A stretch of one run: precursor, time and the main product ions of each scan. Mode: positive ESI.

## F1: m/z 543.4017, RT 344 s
272.1956   100
288.1936   41
273.1996   20
270.1791   19
438.1941   12
211.0807   11
298.1937   10
540.4158   9
437.1899   9
437.7650   9
241.0629   9
530.9622   9
437.2323   8
525.3245   8
260.1590   8
245.0331   8
461.3397   8
89.9965   7
284.2921   7
484.6999   7
390.8756   7
397.0399   7

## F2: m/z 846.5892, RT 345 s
437.1910   100
272.1948   36
438.1967   27
288.1905   26
415.2139   11
554.8815   10
190.9104   9
218.0046   9
714.6453   9
184.0699   8
272.2535   8
704.2112   8
402.0947   8
807.9788   8
450.0130   8
843.6127   8
179.0673   8
433.2684   8
156.9771   8
480.8050   8
316.6594   7
455.1867   7

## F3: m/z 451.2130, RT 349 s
313.2714   100
451.2083   77
272.2971   31
155.0015   30
371.4248   29
280.1293   27
207.1362   26
267.1758   26
398.8934   24
153.1246   24
260.8269   24
167.1401   23
95.0777   22
105.0461   21
100.0536   20
239.2314   20
324.0341   20
310.0909   17
282.2779   17
257.2469   16
317.2828   16
267.0425   15

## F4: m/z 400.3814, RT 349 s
338.3376   100
300.2310   51
283.2549   36
339.3365   34
153.0500   34
130.1489   33
340.3950   33
398.3611   32
110.0954   30
294.3120   28
167.0475   28
340.3487   28
137.0126   26
302.1923   26
336.3180   26
374.0137   26
213.0450   25
300.1896   25
167.0784   25
321.2038   25
110.0495   24
186.0239   24

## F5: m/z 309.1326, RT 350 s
159.0617   100
196.0771   42
183.0615   41
172.0709   40
184.0707   40
200.1011   33
211.1007   27
238.1308   24
133.0612   23
210.0815   23
224.1015   22
104.0451   22
275.0838   20
160.9781   20
107.0437   19
281.0590   19
105.0277   19
175.1089   19
199.0892   19
217.0244   19
124.0879   18
160.0701   18

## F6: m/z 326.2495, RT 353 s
326.2454   100
159.0607   67
324.2296   35
173.0798   32
172.0715   30
160.0666   27
226.1161   25
199.0894   23
144.0455   22
175.0574   21
198.0856   18
310.2066   17
195.0590   16
202.0867   16
154.9371   15
236.0601   15
119.0818   15
187.0158   15
153.8050   14
71.9668   14
270.1533   14
151.1051   14

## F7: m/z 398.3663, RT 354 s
336.3197   100
338.3409   55
102.0842   40
353.1555   36
335.1448   32
382.3627   29
337.3239   25
355.3859   23
381.4181   23
136.9240   21
388.9581   21
396.2194   20
120.0825   20
132.0968   19
200.1883   19
337.1538   19
339.3459   19
297.1087   17
207.0473   17
150.0551   16
299.2078   16
396.3412   16

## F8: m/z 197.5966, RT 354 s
165.0781   100
156.0724   77
177.0778   66
147.0710   63
186.0835   56
158.9675   40
105.0623   36
157.0642   36
155.0658   36
164.9863   36
109.0062   33
130.0421   30
195.9657   30
96.0404   29
179.0607   29
145.9957   29
182.9888   26
189.0481   25
193.9877   25
195.0894   25
141.0617   25
155.0336   24

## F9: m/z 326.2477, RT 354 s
326.2447   100
172.0714   71
159.0592   36
175.0530   31
324.2274   27
158.0492   24
80.0974   20
198.0882   19
160.0732   19
162.0461   19
222.9587   19
146.0173   18
112.0665   18
228.1369   18
248.0193   18
296.3547   18
200.1011   17
186.0862   16
201.1014   16
173.0708   16
244.1275   16
225.7660   15

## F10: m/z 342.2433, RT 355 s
159.0595   100
342.2440   99
230.1111   60
147.0819   40
324.1950   38
237.1004   37
198.0795   35
158.0507   34
144.0430   32
172.0394   32
232.9734   32
275.9986   31
324.3885   31
240.2263   30
282.2075   30
125.0628   29
283.1006   29
284.1024   29
227.0923   28
228.1339   28
119.0773   28
173.0744   28

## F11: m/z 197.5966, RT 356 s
165.0788   100
186.0860   75
131.1151   45
124.9825   40
150.1256   40
129.0546   39
177.0781   39
138.0576   35
153.0209   35
101.9401   34
168.0644   34
139.0248   31
159.0626   31
171.0828   30
168.9865   30
150.0525   29
162.9606   29
156.0764   29
119.0099   28
121.0195   27
175.1376   26
71.8890   24

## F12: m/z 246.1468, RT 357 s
175.0578   100
246.1445   57
188.0616   39
146.0548   25
244.1678   25
118.8950   24
188.9660   24
200.0644   22
147.0626   21
186.0521   21
141.9919   20
226.1188   20
174.0494   19
82.9919   19
244.1336   19
177.0659   18
146.9854   18
176.0659   18
202.0816   18
173.0744   18
52.0062   17
116.0377   15

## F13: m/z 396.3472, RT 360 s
336.3254   100
396.3419   96
364.4450   46
159.0655   40
296.3037   38
225.8978   36
281.9640   36
150.1065   35
392.7740   34
352.3063   33
233.1074   33
298.2116   33
376.4419   33
338.3400   30
329.2012   29
95.0797   27
353.3265   27
284.8847   26
209.0593   24
312.8967   24
210.1019   24
360.1695   24

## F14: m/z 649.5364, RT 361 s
352.3169   100
353.3214   18
320.1929   17
321.1989   13
548.2886   8
323.1753   7
321.1576   6
408.9821   6
330.3273   6
171.1350   6
511.1397   6
241.0259   6
354.3295   6
349.1727   6
365.1328   6
213.1613   5
256.3097   5
396.1566   5
325.2029   5
635.5164   5
322.2024   5
323.1431   5

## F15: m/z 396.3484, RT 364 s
337.0093   100
218.1924   92
300.2375   92
159.1079   82
275.0705   79
160.9579   76
135.0700   75
155.9664   75
365.1968   75
393.4163   72
298.2070   70
157.1539   66
88.0664   65
107.0787   65
195.1115   65
91.0413   63
182.9968   62
193.0383   61
394.2266   61
121.0568   59
244.9674   59
127.0666   58

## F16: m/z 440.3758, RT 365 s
338.9205   100
328.0393   99
227.1401   88
268.1520   81
401.2966   80
165.0782   77
281.1122   76
258.0066   69
56.9350   65
316.6767   65
259.9116   64
342.9763   64
119.0751   62
233.0766   61
358.0424   61
331.2108   58
358.1366   53
230.0007   51
350.3069   51
382.3588   50
411.8350   50
98.9776   47

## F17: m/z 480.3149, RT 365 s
339.2864   100
480.3202   55
153.1189   47
377.2368   44
340.2899   40
249.0920   38
140.0567   36
123.1101   35
313.2728   35
288.8876   35
111.0410   34
306.2729   34
378.8809   33
342.3060   33
202.0901   32
267.0324   32
309.2922   32
477.3771   31
185.1455   30
314.2772   30
291.1880   29
344.8358   29

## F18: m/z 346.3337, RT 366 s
298.3058   100
346.3286   46
299.3107   29
231.0520   10
277.0739   10
118.0775   9
231.9481   9
260.1683   9
120.0890   9
122.0739   9
234.0010   9
310.3359   9
212.1049   9
328.3159   9
288.2793   8
177.9692   8
140.1604   8
287.2095   7
125.0895   7
283.3115   7
284.2906   7
328.1835   7

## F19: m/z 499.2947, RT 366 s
184.0692   100
329.1497   34
183.0924   32
354.2232   31
353.2231   27
357.1860   18
497.3455   17
173.0404   16
431.1997   16
291.2325   15
197.0060   15
418.1497   15
133.0773   15
153.1236   15
98.9796   14
459.2481   14
90.9673   14
172.0864   14
194.1179   14
315.1809   14
441.2264   14
481.2321   14

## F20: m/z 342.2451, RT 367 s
159.0623   100
323.2324   68
258.1427   61
162.0493   58
175.0606   46
240.1414   44
92.0523   42
244.1344   42
200.1002   40
202.0790   39
189.9631   38
136.9800   36
158.0608   35
230.2395   34
144.0359   33
155.0065   33
184.0645   33
273.1702   33
186.0999   32
256.1535   32
135.0355   31
172.0699   31

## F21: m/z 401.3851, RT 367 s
338.3398   100
296.2906   83
339.3381   50
341.3591   28
340.3546   25
125.0295   24
327.3626   22
293.7133   20
320.3486   20
250.9306   19
102.0838   19
153.0483   19
136.1151   19
293.2702   19
104.1000   18
313.1887   18
325.9494   18
300.2138   17
159.0027   17
132.0946   16
318.9720   16
399.3115   16

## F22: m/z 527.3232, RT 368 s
381.2570   100
256.2554   58
187.0430   53
527.3234   52
410.0811   40
211.1248   38
431.2415   30
357.2377   29
277.1536   28
222.9856   26
188.0838   25
357.1865   25
133.0786   24
366.9560   24
380.3351   24
140.8138   24
487.1691   24
449.2705   23
274.2737   22
431.1795   22
382.2447   22
260.1590   21

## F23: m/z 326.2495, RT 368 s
326.2447   100
172.0698   62
230.2454   55
159.0611   41
175.0564   33
185.0795   27
212.0993   26
324.2311   25
160.0688   18
147.0603   18
173.0751   18
205.0681   17
216.1022   16
161.0666   15
226.1193   14
97.0944   14
324.2632   14
124.9828   13
186.0483   13
184.0785   13
235.9744   13
247.8973   13

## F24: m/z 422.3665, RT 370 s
341.3275   100
260.0078   87
286.8184   80
180.0562   77
353.0642   77
337.1208   74
331.0732   71
201.1211   70
383.1178   70
387.1512   68
157.9881   67
191.0586   65
420.1863   65
285.2974   64
153.0457   62
181.0775   62
371.3669   62
375.1993   61
391.2528   61
251.1814   58
320.9539   58
404.8036   58

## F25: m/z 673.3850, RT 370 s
378.3304   100
379.3356   75
374.2365   49
449.2826   49
171.0674   41
318.2471   39
489.8289   39
462.8445   37
377.2755   35
381.2565   35
527.3107   34
503.2216   33
315.0983   32
321.1713   32
612.3430   32
265.2570   31
536.3757   31
607.4344   31
611.1767   31
342.8621   29
562.2914   29
311.1319   29

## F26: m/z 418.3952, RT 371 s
256.2572   100
416.3685   71
356.3483   70
314.2067   53
229.1476   49
272.9594   46
256.0417   42
153.0506   41
400.3924   41
169.0591   38
357.3501   37
312.3273   37
155.0757   36
161.0866   36
260.8491   36
149.0214   35
331.2088   35
382.3238   30
268.2921   29
356.2377   27
257.2685   27
285.0992   26

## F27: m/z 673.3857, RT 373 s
673.3762   100
381.2613   28
378.3290   23
562.8344   23
375.2419   22
277.1369   21
279.8561   21
367.1620   20
422.3549   20
333.1110   19
319.2205   19
320.2522   18
357.1519   18
384.2599   18
401.0179   18
172.1360   17
255.0655   17
421.8480   17
97.9845   17
200.9448   17
308.2051   17
393.0063   17

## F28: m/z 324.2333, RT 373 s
172.0711   100
185.0752   79
159.0616   68
173.0742   62
158.0562   61
198.0839   51
160.0656   43
197.0814   39
210.0815   39
186.0799   38
254.1448   38
290.1166   37
174.0705   37
253.1087   37
186.0428   35
210.1075   34
224.0950   34
256.1693   32
294.3033   32
308.1912   32
105.0950   30
181.7985   30

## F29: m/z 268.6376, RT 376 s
154.9369   100
178.0329   67
161.1245   62
213.0041   53
210.9618   52
251.9829   52
149.0186   51
224.0740   51
146.0509   49
168.0723   47
265.0087   47
215.0036   46
224.1217   46
243.0343   45
255.1670   44
250.7842   42
252.1914   42
202.0787   41
159.0552   38
192.9496   38
215.9879   36
235.2321   19

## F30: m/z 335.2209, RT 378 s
224.1241   100
257.1892   17
194.0745   16
271.9840   15
202.9877   14
150.0856   14
109.0914   14
136.1057   14
149.9552   14
218.1395   14
196.0910   13
211.1729   13
187.1434   12
214.8607   12
135.0307   12
271.1185   12
285.1463   12
129.0592   12
139.1024   11
333.3034   11
100.1331   11
216.1371   10

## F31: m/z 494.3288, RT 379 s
353.3036   100
354.3058   27
395.4869   26
378.0436   25
155.0069   24
163.1449   23
477.3250   23
352.1824   22
144.0548   22
253.1877   22
162.0654   21
434.2374   21
491.2080   21
364.1634   21
371.1675   21
289.2767   20
353.3341   20
373.1096   19
322.3021   19
353.7561   19
380.0359   19
397.3646   19

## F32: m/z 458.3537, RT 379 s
342.2583   100
230.1339   72
286.1967   61
231.1397   22
343.2617   21
287.2039   21
92.0637   17
313.2024   15
210.8983   15
172.1328   14
254.9700   14
400.2372   14
380.0126   13
174.0731   13
270.1725   13
183.0964   12
259.1135   12
183.9320   12
458.3532   12
221.1944   12
339.2576   12
417.0925   12

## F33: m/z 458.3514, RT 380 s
342.2587   100
286.1964   74
230.1340   68
343.2645   43
402.1619   26
317.1831   21
237.1615   20
302.2403   19
437.1859   19
174.0651   18
379.1365   18
446.7893   18
276.1538   18
305.8795   18
162.9581   17
179.0404   17
423.1645   17
163.0547   16
340.2256   16
346.2170   16
345.9376   16
212.0990   15

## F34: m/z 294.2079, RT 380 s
165.0473   100
161.0896   58
179.1001   56
175.1070   50
147.1132   49
221.1153   39
227.0471   32
203.1006   31
172.0706   30
147.0698   28
150.0891   28
132.9533   27
120.9058   27
133.0921   27
183.0695   27
193.0797   27
277.0719   27
105.0602   26
213.0177   26
137.0530   25
194.1178   25
245.0982   25

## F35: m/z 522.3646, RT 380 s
184.0698   100
104.0993   38
353.3030   26
410.0764   17
146.0797   17
325.1520   17
401.2567   17
161.0916   17
390.1712   16
337.2157   16
506.3505   16
339.2897   15
435.2287   15
522.3607   15
153.1195   15
185.0751   15
294.1904   15
335.2202   15
258.1072   14
303.1576   14
173.0167   14
253.1813   14

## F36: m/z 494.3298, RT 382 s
353.3023   100
325.2721   78
378.0495   60
155.0083   47
354.3102   42
478.3915   31
342.2404   31
138.1258   30
243.0552   30
360.8533   29
326.2746   27
377.4076   27
150.0846   26
248.1200   26
99.0729   25
125.0919   25
135.0009   25
183.0026   25
253.1217   25
377.0714   25
381.1273   25
166.0847   25

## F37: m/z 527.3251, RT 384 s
527.3190   100
381.2553   81
211.1245   80
357.1869   58
112.0477   34
356.2644   34
97.0924   32
133.0797   32
273.9962   32
218.1192   31
142.9396   31
281.8336   31
305.2088   29
471.2826   29
365.1023   27
484.3408   27
311.1569   27
145.9694   25
198.9967   25
358.2017   25
253.1342   24
229.1479   24

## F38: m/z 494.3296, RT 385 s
353.3031   100
285.2945   26
222.1368   23
380.0558   22
378.0450   21
196.0189   21
261.2609   20
392.9159   20
326.2621   19
354.3181   19
351.0712   19
477.3561   19
286.9435   19
347.3755   19
248.1230   18
258.1380   18
322.3110   18
420.0972   18
98.0555   18
376.3029   18
172.8914   18
198.0468   18

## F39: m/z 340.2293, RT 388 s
159.0625   100
198.0867   79
184.0685   61
162.0515   46
172.0703   44
174.0493   44
196.0697   41
200.0969   34
295.1808   34
160.0650   32
175.0578   26
183.0936   26
210.0921   26
123.1211   26
224.1045   25
228.1305   25
238.1152   25
322.2203   24
132.0737   24
185.0869   24
244.1229   23
252.1325   23

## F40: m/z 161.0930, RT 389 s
121.0581   100
131.0417   85
145.0570   59
146.0659   56
147.0793   54
105.0602   53
119.0468   34
143.0725   32
102.0374   31
129.0677   31
117.0601   28
115.0410   26
148.1115   25
119.0663   11
131.1037   8

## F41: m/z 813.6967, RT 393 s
184.0680   100
104.1004   19
566.0388   19
185.0674   18
367.1651   18
274.0847   18
456.1572   17
284.3304   17
461.2535   17
358.3700   16
457.1691   16
226.9512   16
572.1042   16
137.1265   16
490.1767   16
300.1892   15
464.0222   15
413.2413   15
455.3077   14
221.1352   14
680.5015   14
256.0799   13

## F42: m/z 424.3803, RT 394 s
101.0510   100
92.0904   94
109.0913   92
413.2856   85
204.9311   83
282.9598   81
341.2171   81
250.1449   78
236.8888   72
109.0580   71
198.9626   69
256.1244   69
402.1777   69
210.9618   68
276.1868   67
260.0879   65
405.1597   65
406.8073   65
273.0612   64
326.2366   64
330.9644   64
379.1015   64

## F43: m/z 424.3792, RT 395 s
424.3732   100
416.7916   11
205.0393   10
268.1486   10
208.1364   9
304.9650   9
373.2323   9
331.2178   8
395.3007   8
422.2358   8
326.2362   8
134.0936   8
328.2120   8
153.0456   8
237.1338   7
195.0669   7
404.0511   7
146.9756   7
422.1418   7
239.9270   7
254.1350   7
279.0210   7

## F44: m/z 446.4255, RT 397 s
384.3811   100
385.3807   69
340.3506   61
443.3296   61
146.1120   53
242.0644   49
418.2430   43
282.1739   42
179.0324   40
108.0754   40
76.0557   39
243.0063   39
199.0890   38
341.3516   38
107.0766   37
272.1578   36
290.2079   35
322.3382   35
357.2183   35
444.3954   35
309.2641   35
212.1193   33

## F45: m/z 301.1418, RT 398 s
175.0580   100
174.0499   49
188.0631   27
162.0428   26
200.0732   24
144.0407   23
189.0659   23
245.1055   20
191.0494   19
204.8746   19
117.0647   19
124.9829   18
144.0694   18
172.9595   18
201.0678   18
209.0851   18
287.1795   18
215.0886   17
258.1508   17
288.9321   17
146.0530   16
173.0903   15

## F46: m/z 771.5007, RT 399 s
184.0675   100
769.6775   44
347.2013   27
343.1500   27
388.2291   27
487.1868   27
70.9877   26
267.0816   26
422.2490   26
393.2670   26
629.5568   26
769.0146   26
134.0801   25
481.2982   25
363.1320   23
490.1820   23
608.7944   23
297.0988   22
380.3546   22
475.2112   22
754.3596   21
709.5275   20

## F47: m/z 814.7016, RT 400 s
184.0674   100
274.0952   48
811.6504   29
156.9797   26
483.2165   26
556.4007   26
386.0917   25
451.2127   25
618.7957   24
715.7737   24
242.9201   23
455.2238   23
375.2540   22
478.2610   22
580.8088   22
796.3432   22
491.1737   21
98.9778   20
221.1387   20
693.8229   20
400.9348   20
678.1072   20

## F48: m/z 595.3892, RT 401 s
595.3806   100
582.7039   11
270.2759   11
417.3044   10
413.2095   10
184.0884   10
462.2888   10
547.6085   10
283.0239   9
372.0578   9
426.3183   9
271.0926   9
305.9079   9
321.2359   9
340.2041   9
287.0682   8
305.2679   8
402.8450   8
434.8518   8
477.2517   8
262.0783   8
279.0448   8

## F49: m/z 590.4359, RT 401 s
291.2267   100
177.1059   72
321.2074   34
144.0694   33
271.2794   33
223.0956   31
371.1703   31
251.2006   30
452.6632   30
149.0892   28
262.1041   28
314.3412   27
248.1982   27
301.1357   27
133.0774   26
360.1958   26
153.0779   26
227.0955   26
289.2094   25
293.1767   25
126.0997   24
545.1761   24

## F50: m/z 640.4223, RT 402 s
293.0897   100
404.0439   86
500.9397   79
388.2486   78
581.2439   78
623.7648   78
410.6655   77
198.1222   75
184.0699   74
339.0492   74
429.1081   74
526.1832   74
371.1527   73
443.3482   73
365.2087   71
309.1956   70
319.2208   68
402.1346   68
472.2189   68
488.1269   68
626.1866   68
297.8777   67

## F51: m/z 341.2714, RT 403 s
159.0619   100
326.2799   68
339.1114   67
153.1210   66
211.0777   66
251.1817   63
328.7030   57
160.9783   54
172.0657   51
135.1049   48
286.2967   48
339.2140   46
171.0597   44
244.1245   44
202.8547   42
326.2404   40
141.1185   37
154.1184   34
162.9914   33
174.0785   33
76.0471   31
162.0476   23

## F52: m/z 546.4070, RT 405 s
379.1649   100
291.2281   53
165.0836   49
248.2076   39
133.0794   38
247.1985   38
380.1739   37
207.0618   27
295.1951   26
348.2920   26
354.1796   26
275.1468   25
283.1512   24
366.9065   24
153.1321   24
121.0554   23
161.9947   23
221.0291   23
244.2210   23
219.1813   22
256.1186   22
401.2215   22

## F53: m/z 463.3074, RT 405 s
463.3010   100
195.1258   10
261.0682   10
318.1484   9
199.0885   9
349.1617   9
385.2830   9
180.0966   9
386.2815   9
203.9729   8
186.9207   8
329.7250   8
439.1902   8
111.9741   7
215.0916   7
252.0498   7
337.1690   7
358.9285   7
146.0512   7
224.1252   7
259.0885   7
350.1624   7

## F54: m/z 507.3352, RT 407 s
507.3285   100
381.1817   14
390.0543   10
159.0756   9
153.0829   8
175.9448   8
401.1938   8
138.0908   8
197.0733   8
360.8647   8
303.1029   8
177.8262   8
420.9379   8
421.1665   8
284.0560   7
429.3434   7
268.1982   7
98.0221   7
339.2876   7
461.1349   7
98.9778   7
153.1248   7

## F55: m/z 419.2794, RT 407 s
419.2769   100
142.0491   18
209.1054   17
153.0509   13
149.0213   12
336.3840   10
337.2859   9
383.3250   9
374.8071   9
380.1841   9
262.8328   8
334.2200   8
343.1096   8
314.2074   8
250.1361   8
297.2086   8
365.1520   8
154.0445   8
346.8086   8
284.2941   8
293.1394   7
383.1642   7

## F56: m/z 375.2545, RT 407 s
375.2490   100
229.0638   49
242.0402   41
253.1059   41
224.8883   41
190.8528   40
182.1182   39
169.0439   38
283.1011   36
190.9710   35
163.0627   34
188.1413   34
274.1743   33
325.1815   33
160.9229   32
279.0151   31
249.0925   31
271.0764   31
144.8826   29
332.1427   29
372.2884   29
190.9462   28

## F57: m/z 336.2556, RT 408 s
224.1233   100
225.1298   41
336.2530   24
184.0806   16
153.0532   13
195.0929   12
146.9735   11
136.1035   11
211.1529   11
248.9510   10
110.0850   9
164.1008   9
95.0758   9
147.0048   9
109.0935   9
152.1012   9
264.1567   9
287.2738   8
311.8556   8
62.9285   8
256.2586   7
314.0977   7

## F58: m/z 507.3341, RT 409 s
430.3193   100
104.0979   75
504.3251   71
429.3099   61
137.1244   56
247.2337   53
454.3112   52
276.1575   51
324.8727   50
344.8547   50
174.9827   49
286.7412   49
307.1967   49
371.1564   49
288.9218   48
353.2590   48
395.2856   48
480.0505   48
315.0823   47
368.3254   46
209.8596   45
285.1264   45

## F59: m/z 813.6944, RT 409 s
184.0678   100
85.0419   12
186.0708   12
460.2633   12
563.9822   11
810.6909   11
185.0641   10
366.1331   10
481.0972   10
131.0083   10
204.0921   10
349.3472   10
811.6870   10
422.2652   10
478.2867   9
485.4053   9
463.2774   9
487.3095   9
649.7538   9
311.1042   9
485.2080   9
540.9338   9

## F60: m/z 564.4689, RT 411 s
293.1688   100
564.4625   93
270.2750   52
561.3989   43
429.8258   42
107.9578   31
321.1985   29
337.2202   28
173.1114   28
458.2981   27
350.1140   26
219.8535   25
520.2618   25
187.0050   25
298.3107   25
183.1049   24
520.1983   24
271.2730   24
414.8615   24
272.2931   23
227.8068   23
371.1568   23

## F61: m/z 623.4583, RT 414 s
293.1684   100
294.1705   23
353.2597   17
349.1811   10
165.1066   10
477.2910   9
164.9813   9
174.0497   9
260.1559   9
352.1979   9
294.2080   8
326.9740   8
443.1473   8
209.0765   8
325.2243   8
499.2714   8
312.2459   8
233.0314   8
374.1485   8
443.8470   7
472.3617   7
292.0518   7

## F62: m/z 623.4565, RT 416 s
293.1673   100
353.2651   32
620.4155   24
348.2961   24
294.2014   23
297.1950   22
109.0916   20
292.9606   19
345.1767   19
211.1300   19
251.2041   19
294.1776   19
418.8751   18
492.2990   18
355.2741   18
552.1532   18
269.8789   17
356.1860   17
241.0941   17
320.1496   17
335.1774   16
476.4181   16

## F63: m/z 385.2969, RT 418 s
288.1929   100
121.0930   82
149.0873   47
147.0840   44
323.2242   41
97.0549   40
119.0901   39
174.9901   37
176.0999   37
212.0553   37
216.0987   36
130.9943   35
148.1040   35
255.9044   35
286.1680   34
163.1332   34
365.1886   34
202.8513   33
284.0783   32
289.1848   32
310.1530   30
335.1286   30

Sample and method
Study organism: Bacteria
MS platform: maXis
Study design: Bacterial isolates from cystic fibrosis sputum were grown on artificial sputum medium or ISP2 medium and profiled by LC-MS/MS. The design allows comparing the same kind of isolates across the two media.
Run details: health: cystic fibrosis; method: maXis LC-MS/MS; medium: ISP2; material: bacterial culture
Dataset: CF sputum bacterial isolates
Tags: Cystic Fibrosis isolates
Accession: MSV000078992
